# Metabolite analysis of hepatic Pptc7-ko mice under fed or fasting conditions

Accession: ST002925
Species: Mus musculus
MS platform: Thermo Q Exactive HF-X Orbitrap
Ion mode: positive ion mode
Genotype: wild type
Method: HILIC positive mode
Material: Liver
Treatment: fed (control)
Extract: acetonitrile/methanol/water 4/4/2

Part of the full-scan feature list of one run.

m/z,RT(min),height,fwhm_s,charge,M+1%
158.1175,8.67,1.1e6,6,1,11
178.0895,8.67,9.6e5,14,-,-
149.0631,8.67,6.7e5,6,-,-
659.4046,8.67,6.1e5,3,1,38
286.2011,8.67,3.1e5,6,-,-
169.0971,8.68,6.8e5,4,-,-
124.0871,8.68,6.2e5,25,-,-
216.1205,8.69,2.2e6,6,1,9
194.1386,8.69,1.0e6,6,1,9
166.0546,8.69,3.7e5,47,-,-
97.0765,8.69,3.3e5,35,-,-
164.0739,8.70,2.5e6,5,1,7
235.1651,8.70,1.3e6,7,1,11
118.0977,8.71,6.9e5,4,-,-
571.1744,8.71,2.7e5,5,1,33
247.0038,8.74,1.7e6,35,-,-
555.1975,8.74,8.1e5,3,1,25
351.0012,8.74,6.4e5,60,-,-
281.9518,8.74,3.8e5,31,-,-
539.2203,8.74,3.8e5,5,1,22
433.0043,8.74,3.4e5,41,-,-
202.1185,8.75,2.5e5,5,-,-
189.1345,8.78,3.7e5,4,-,-
116.0821,8.78,3.4e5,4,-,-
189.9698,8.79,3.2e5,61,-,-
176.1281,8.80,1.5e6,5,1,8
177.1233,8.82,6.7e5,4,-,-
329.0067,8.82,6.5e5,32,-,-
226.1436,8.83,2.6e5,3,-,-
254.1361,8.86,2.2e6,4,1,12
133.0318,8.86,1.5e6,7,1,5
194.0222,8.86,1.1e6,7,-,-
130.0863,8.86,5.6e5,8,-,-
104.0533,8.86,4.5e5,7,-,-
102.0554,8.86,3.4e5,59,-,-
282.1195,8.88,1.2e6,4,1,11
102.0376,8.88,6.4e5,7,-,-
265.1769,8.88,4.3e5,15,1,14
352.0122,8.88,2.5e5,5,-,-
99.0921,8.90,1.4e6,18,-,-
221.1317,8.90,2.9e5,4,-,-
281.0542,8.91,4.1e5,11,-,-
205.0682,8.91,3.6e5,10,-,-
539.2204,8.92,5.9e5,4,1,27
186.0430,8.93,2.8e5,5,-,-
101.0714,8.95,8.5e5,16,-,-
140.0707,8.97,2.7e5,5,-,-
117.1024,8.97,2.6e5,3,-,-
145.1052,8.99,2.1e6,2,-,-
140.0018,9.02,3.2e6,60,1,4
139.0179,9.02,6.4e5,41,-,-
105.9960,9.02,2.9e5,62,-,-
206.0774,9.03,1.9e6,46,-,-
344.9843,9.03,1.9e6,31,-,-
304.0078,9.03,8.4e5,32,-,-
420.9704,9.03,8.2e5,30,1,13
339.0175,9.03,7.7e5,27,1,12
379.9939,9.03,7.3e5,25,1,15
185.0213,9.03,6.9e5,46,1,8
364.0163,9.03,5.5e5,34,-,-
426.9874,9.03,5.2e5,31,-,-
306.2273,9.03,4.7e5,4,1,13
199.0389,9.03,4.5e5,38,-,-
404.9929,9.03,4.4e5,32,-,-
502.9735,9.03,4.3e5,22,-,-
124.0243,9.03,4.2e5,46,-,-
188.0682,9.03,4.0e5,4,-,-
278.9553,9.03,3.6e5,32,-,-
183.0614,9.03,3.3e5,43,-,-
322.9899,9.03,3.1e5,24,-,-
154.0532,9.03,2.9e5,6,-,-
154.1338,9.03,2.9e5,38,-,-
208.0750,9.03,2.9e5,45,-,-
128.9536,9.03,2.9e5,32,-,-
249.0014,9.03,2.7e5,32,-,-
297.9909,9.04,8.2e5,29,1,9
206.0274,9.04,5.8e5,37,-,-
338.9673,9.04,5.3e5,33,-,-
225.0718,9.04,3.3e5,45,-,-
182.0578,9.04,2.5e5,7,-,-
166.0837,9.05,2.5e6,7,1,8
124.0759,9.05,6.9e5,8,1,13
126.0915,9.05,5.5e5,5,-,-
143.1180,9.06,9.3e5,5,-,-
117.1025,9.07,1.8e6,10,1,5
190.1550,9.07,5.4e5,6,-,-
279.1912,9.07,3.6e5,6,-,-
167.1542,9.08,1.1e6,65,-,-
200.0229,9.08,9.7e5,49,-,-
323.0399,9.08,6.3e5,38,-,-
225.2072,9.08,5.7e5,28,-,-
154.0838,9.08,4.7e5,5,-,-
225.0293,9.08,3.7e5,80,-,-
282.0133,9.08,3.4e5,54,-,-
230.1247,9.08,2.7e5,3,-,-
437.1932,9.08,2.6e5,11,-,-
474.2681,9.08,2.5e5,39,1,23
145.1053,9.09,2.9e6,5,-,-
241.0494,9.09,7.5e5,56,-,-
152.0706,9.09,3.9e5,8,-,-
104.0823,9.09,2.7e5,4,-,-
100.0874,9.12,6.2e5,33,-,-
164.0739,9.12,4.0e5,5,-,-
101.0714,9.13,1.3e6,10,-,-
188.1756,9.13,9.4e5,26,1,10
202.0685,9.13,4.5e5,6,-,-
148.0968,9.13,2.9e5,6,-,-
203.0525,9.14,2.1e6,6,1,7
244.1113,9.14,8.2e5,4,1,14
146.1288,9.14,4.8e5,6,-,-
203.1501,9.14,3.5e5,4,-,-
112.1124,9.14,3.5e5,29,-,-
139.0502,9.14,3.4e5,4,-,-
245.1495,9.14,3.2e5,4,-,-
686.1364,9.14,2.8e5,9,-,-
439.4368,9.14,2.5e5,10,-,-
157.0971,9.15,2.5e6,5,1,9
144.0477,9.15,1.4e6,5,-,-
164.0562,9.15,7.4e5,5,-,-
86.0606,9.15,3.8e5,14,-,-
160.1807,9.15,3.7e5,19,-,-
139.0978,9.15,2.5e5,4,-,-
178.1316,9.16,3.2e5,3,-,-
106.0866,9.17,5.5e5,3,-,-
145.1083,9.18,9.0e5,4,-,-
262.1875,9.19,8.2e5,3,-,-
217.1657,9.19,4.2e5,7,-,-
118.0051,9.20,8.0e5,7,-,-
382.1904,9.20,5.5e5,5,-,-
118.0190,9.20,4.2e5,4,-,-
139.9629,9.20,4.0e5,8,-,-
117.4348,9.20,3.0e5,5,-,-
118.7432,9.20,2.5e5,4,-,-
686.6379,9.20,2.5e5,12,2,54
105.1105,9.21,1.0e6,2,-,-
203.1212,9.21,5.8e5,11,-,-
118.4012,9.21,5.0e5,7,-,-
140.4749,9.21,3.2e5,8,-,-
216.0542,9.22,1.9e6,5,-,-
141.0652,9.22,1.2e6,8,-,-
218.1498,9.22,8.0e5,7,-,-
162.0500,9.22,6.2e5,8,-,-
251.1962,9.22,6.0e5,6,-,-
282.0799,9.22,3.6e5,5,-,-
374.0436,9.22,3.0e5,5,-,-
311.0647,9.22,2.9e5,6,-,-
247.1655,9.22,2.6e5,4,-,-
74.0971,9.23,3.1e6,11,1,6
119.0835,9.23,2.2e6,7,1,9
262.2011,9.23,1.5e6,10,-,-
298.0573,9.23,9.3e5,5,-,-
180.0865,9.23,7.3e5,30,-,-
258.1441,9.23,7.3e5,5,-,-
200.0766,9.23,7.1e5,5,-,-
157.5729,9.23,4.6e5,4,-,-
256.8774,9.23,4.0e5,5,-,-
241.1031,9.23,3.9e5,6,-,-
159.1127,9.23,3.7e5,5,-,-
222.0710,9.23,2.8e5,6,-,-
273.1209,9.24,1.6e6,4,1,11
333.1330,9.24,5.0e5,4,-,-
117.7729,9.24,4.7e5,7,-,-
195.5992,9.25,3.1e5,3,-,-
132.1383,9.25,3.1e5,7,-,-
139.6635,9.25,3.0e5,8,-,-
167.0484,9.27,1.7e6,63,-,-
184.0028,9.27,3.8e5,20,-,-
320.1313,9.27,2.9e5,8,-,-
189.0304,9.28,2.5e5,5,-,-
103.8476,9.29,8.0e5,7,-,-
279.0385,9.30,2.4e6,17,1,11
263.0610,9.30,1.3e6,18,1,14
277.1157,9.30,6.0e5,4,-,-
184.0454,9.30,3.3e5,55,-,-
151.0390,9.30,3.0e5,10,-,-
171.5521,9.30,2.8e5,11,-,-
104.6512,9.31,2.8e5,5,-,-
258.1698,9.32,2.0e6,5,1,17
94.0657,9.32,4.5e5,4,-,-
176.0108,9.33,1.3e6,5,-,-
320.0650,9.33,1.2e6,17,-,-
116.0472,9.33,6.1e5,4,-,-
104.0398,9.34,1.3e6,6,-,-
383.1157,9.34,7.3e5,8,-,-
103.5677,9.34,3.2e5,5,-,-
198.0971,9.34,3.1e5,14,-,-
220.5572,9.34,3.0e5,13,-,-
74.0971,9.35,2.0e6,8,-,-
244.0790,9.35,1.7e6,9,1,13
104.0880,9.35,5.3e5,5,-,-
229.1545,9.35,3.6e5,7,-,-
104.3679,9.36,8.4e5,7,-,-
104.1644,9.37,3.6e5,6,-,-
219.0264,9.38,8.1e5,9,-,-
104.0516,9.38,5.9e5,6,-,-
90.0918,9.39,1.4e6,7,-,-
123.0442,9.39,3.3e5,5,-,-
240.1204,9.39,3.3e5,8,-,-
136.0756,9.40,1.0e6,5,-,-
135.1148,9.40,9.7e5,6,-,-
